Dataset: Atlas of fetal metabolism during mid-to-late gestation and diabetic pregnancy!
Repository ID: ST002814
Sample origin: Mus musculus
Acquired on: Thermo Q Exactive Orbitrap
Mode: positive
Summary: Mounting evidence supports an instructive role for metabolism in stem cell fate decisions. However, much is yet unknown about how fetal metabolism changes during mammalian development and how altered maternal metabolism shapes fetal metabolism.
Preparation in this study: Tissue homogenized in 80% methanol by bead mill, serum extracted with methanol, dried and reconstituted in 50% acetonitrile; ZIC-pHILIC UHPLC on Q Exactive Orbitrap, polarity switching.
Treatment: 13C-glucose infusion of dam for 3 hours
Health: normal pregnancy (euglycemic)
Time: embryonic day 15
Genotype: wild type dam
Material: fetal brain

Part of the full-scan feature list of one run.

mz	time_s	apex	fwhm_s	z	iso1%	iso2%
454.1588	467	5.2e4	12	-	-	-
207.1337	470	2.3e5	12	-	-	-
361.1818	470	1.5e5	18	-	-	-
104.0634	470	1.3e5	12	-	-	-
179.0482	470	1.1e5	15	-	-	-
293.1334	470	1.0e5	12	-	-	-
273.0745	470	9.4e4	18	-	-	-
342.2012	470	7.3e4	12	-	-	-
128.0704	470	4.5e4	12	-	-	-
616.1711	473	2.1e5	18	-	-	-
308.1087	473	1.1e5	12	-	-	-
523.1457	473	1.1e5	12	-	-	-
519.1777	473	8.9e4	18	-	-	-
309.1284	473	7.7e4	12	-	-	-
319.1256	473	6.2e4	12	-	-	-
513.1383	476	1.4e5	27	-	-	-
104.0849	476	1.1e5	15	-	-	-
198.0523	476	1.1e5	12	-	-	-
104.0781	476	7.0e4	27	-	-	-
288.0741	476	6.4e4	18	-	-	-
367.0657	479	1.6e5	21	-	-	-
103.0586	479	1.2e5	18	-	-	-
123.0403	479	1.2e5	118	-	-	-
230.1396	479	7.4e4	201	-	-	-
150.1153	479	7.3e4	27	-	-	-
330.1418	479	6.4e4	18	-	-	-
148.0351	479	6.3e4	27	-	-	-
71.0720	479	2.9e4	33	-	-	-
84.0448	482	1.6e5	24	-	-	-
86.0959	482	1.3e5	15	-	-	-
104.0621	482	1.2e5	15	-	-	-
80.9732	482	1.1e5	15	-	-	-
674.2202	482	7.7e4	12	-	-	-
86.0516	482	6.3e4	18	-	-	-
98.9817	482	5.9e4	27	-	-	-
154.0439	482	5.2e4	27	-	-	-
339.1070	485	2.1e5	18	-	-	-
148.0541	485	2.0e5	24	-	-	-
156.0416	485	1.2e5	18	-	-	-
148.0424	485	1.2e5	21	-	-	-
149.0156	485	1.2e5	18	-	-	-
242.1258	485	8.9e4	18	-	-	-
91.7837	485	8.1e4	15	-	-	-
150.0608	485	7.8e4	18	-	-	-
71.0728	485	7.7e4	18	-	-	-
420.3181	485	5.5e4	112	-	-	-
378.1228	488	1.4e5	15	-	-	-
353.1076	488	1.3e5	21	-	-	-
384.1136	488	8.4e4	21	-	-	-
331.0685	488	8.2e4	18	-	-	-
345.1053	488	8.1e4	12	-	-	-
104.1065	488	5.0e4	18	-	-	-
85.0482	488	4.5e4	30	-	-	-
168.0434	490	2.1e5	18	-	-	-
301.1263	490	1.7e5	18	-	-	-
79.0217	490	1.7e5	217	-	-	-
246.0789	490	1.6e5	36	-	-	-
336.1394	490	1.2e5	15	-	-	-
148.0382	490	1.0e5	36	-	-	-
222.0286	494	1.5e5	24	-	-	-
198.0368	494	1.4e5	19	-	-	-
359.1205	494	1.2e5	15	-	-	-
88.0397	494	9.1e4	24	-	-	-
359.1470	494	8.9e4	27	-	-	-
175.9930	497	1.1e5	15	-	-	-
116.0344	497	9.4e4	18	-	-	-
373.1630	497	6.0e4	15	-	-	-
485.1281	497	6.0e4	12	-	-	-
271.1034	497	5.1e4	19	-	-	-
381.0783	497	4.1e4	12	-	-	-
428.1782	500	1.8e5	16	-	-	-
511.0957	500	1.6e5	15	-	-	-
302.0630	500	1.4e5	19	-	-	-
112.0507	500	1.2e5	12	-	-	-
360.1495	500	1.0e5	25	1	37	-
88.1125	500	9.9e4	19	-	-	-
320.0730	500	8.1e4	15	-	-	-
137.0547	500	7.9e4	19	-	-	-
279.1181	500	5.2e4	22	-	-	-
187.0187	500	4.7e4	22	-	-	-
328.1244	500	4.3e4	16	-	-	-
250.0924	500	3.7e4	16	-	-	-
93.0654	500	2.2e4	25	-	-	-
560.0780	500	2.2e4	16	-	-	-
195.0029	503	1.8e5	16	-	-	-
306.0577	503	1.1e5	16	-	-	-
275.0519	503	9.8e4	16	-	-	-
661.1273	503	9.2e4	12	-	-	-
345.0337	503	7.0e4	13	-	-	-
248.0526	503	5.2e4	19	-	-	-
308.0651	503	5.1e4	13	-	-	-
125.0710	503	3.3e4	238	-	-	-
172.9607	503	2.7e4	13	-	-	-
166.1072	503	2.3e4	35	-	-	-
282.1179	506	1.4e5	19	-	-	-
359.0961	506	1.2e5	22	-	-	-
193.0576	506	1.2e5	19	-	-	-
400.2434	506	8.9e4	211	-	-	-
164.0552	506	6.5e4	25	-	-	-
198.0128	506	5.4e4	13	-	-	-
